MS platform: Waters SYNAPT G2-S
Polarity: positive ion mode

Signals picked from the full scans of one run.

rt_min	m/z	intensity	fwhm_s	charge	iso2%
8.13	359.238	8.6e3	13	1	-
8.13	332.330	3.5e3	13	-	-
8.46	235.168	1.6e3	20	-	-
8.60	365.134	2.1e4	13	-	-
8.73	551.321	2.3e3	16	-	-
8.73	335.122	2.1e3	16	-	-
8.73	351.097	2.1e3	21	-	-
8.79	301.141	4.6e3	16	-	-
8.87	114.066	1.2e3	187	-	-
8.98	228.232	1.3e3	15	-	-
9.06	313.213	1.4e3	16	-	-
9.33	341.265	1.1e4	12	1	-
9.33	385.291	9.5e3	28	-	-
9.33	297.239	6.5e3	16	-	-
9.52	311.255	7.0e3	16	1	-
9.52	355.280	3.3e3	16	1	-
9.66	282.278	2.0e3	16	-	-
9.72	170.096	2.1e3	279	-	-
9.85	325.270	2.0e3	16	-	-
10.63	413.265	2.5e3	16	-	-
10.63	217.104	1.5e3	304	-	-
10.63	429.236	1.2e3	23	-	-
10.93	209.153	1.2e3	273	-	-
11.47	229.141	1.8e4	284	-	-
11.75	173.078	1.4e3	281	-	-
12.11	610.183	2.6e3	13	1	34
13.01	311.080	1.6e4	265	1	-
13.20	258.899	1.4e3	16	-	-
13.25	242.925	2.9e3	16	-	-
13.25	230.144	2.4e3	269	-	-
13.25	378.899	1.7e3	16	-	-
13.25	105.954	1.3e3	31	-	-
13.25	446.885	1.2e3	16	-	-
13.33	124.087	6.5e3	16	-	-
13.33	103.956	2.9e3	24	-	-
13.33	144.982	1.6e3	24	-	-
13.39	214.917	3.0e4	20	-	-
13.39	125.986	1.6e4	12	-	-
13.39	143.959	9.1e3	12	-	-
13.39	144.992	5.3e3	12	-	-
13.47	133.929	3.3e3	12	-	-
13.47	122.964	2.4e3	16	-	-
13.47	108.962	1.7e3	24	-	-
13.66	141.958	4.4e3	44	-	-
13.72	113.964	1.9e4	44	1	-
13.80	137.988	1.5e4	44	1	-
13.80	142.966	3.3e3	49	1	-
13.80	172.977	2.3e3	44	-	-
13.80	112.956	2.3e3	56	-	-
13.80	111.968	1.3e3	39	-	-
13.85	190.933	5.9e3	56	-	-
13.85	158.961	2.1e3	49	-	-
13.85	131.951	2.1e3	49	-	-
13.93	167.917	1.6e3	62	-	-
13.93	262.856	1.2e3	39	-	-
13.99	130.966	2.4e3	47	-	-
